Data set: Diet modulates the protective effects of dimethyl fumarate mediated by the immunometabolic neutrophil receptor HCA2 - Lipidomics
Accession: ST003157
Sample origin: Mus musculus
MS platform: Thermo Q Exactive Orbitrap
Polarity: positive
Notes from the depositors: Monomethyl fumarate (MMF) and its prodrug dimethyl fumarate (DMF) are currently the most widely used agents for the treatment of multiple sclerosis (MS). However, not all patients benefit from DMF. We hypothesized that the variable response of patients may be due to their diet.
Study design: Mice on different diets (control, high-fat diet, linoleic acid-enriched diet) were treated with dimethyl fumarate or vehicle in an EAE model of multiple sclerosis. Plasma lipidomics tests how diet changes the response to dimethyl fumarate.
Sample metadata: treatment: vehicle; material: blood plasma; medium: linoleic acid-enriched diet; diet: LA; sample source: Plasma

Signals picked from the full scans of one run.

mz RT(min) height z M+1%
343.260 2.04 5.8e5 1 27
305.245 2.12 5.5e5 1 32
925.322 2.12 2.3e5 2 97
903.057 2.12 2.2e5 - -
881.799 2.12 2.1e5 - -
566.321 2.14 2.5e6 - -
560.331 2.14 7.9e5 1 26
588.303 2.14 5.2e5 1 41
914.569 2.14 4.0e5 - -
580.277 2.16 7.7e5 1 24
505.230 2.16 5.6e5 - -
766.981 2.16 2.8e5 - -
901.581 2.16 2.5e5 - -
432.189 2.16 2.5e5 - -
372.308 2.20 8.2e6 1 22
455.270 2.20 4.8e6 1 28
564.303 2.20 2.5e6 1 26
394.329 2.20 2.1e6 1 32
544.327 2.20 7.4e5 - -
514.288 2.20 4.7e5 - -
880.540 2.20 4.6e5 - -
454.171 2.20 3.9e5 - -
665.097 2.20 3.1e5 - -
480.306 2.20 2.7e5 - -
870.039 2.20 2.6e5 - -
346.017 2.20 2.1e5 - -
492.307 2.22 1.7e6 1 40
536.332 2.22 6.4e5 - -
556.277 2.27 1.7e6 - -
739.493 2.27 1.4e6 1 46
835.287 2.27 1.1e6 - -
869.787 2.27 8.7e5 1 69
857.269 2.27 6.5e5 1 71
890.555 2.27 5.7e5 - -
450.295 2.31 9.8e6 1 26
506.261 2.31 9.0e6 1 20
431.214 2.31 6.7e6 1 21
540.303 2.31 5.7e6 1 33
1007.601 2.31 4.5e6 1 62
603.289 2.31 2.8e6 - -
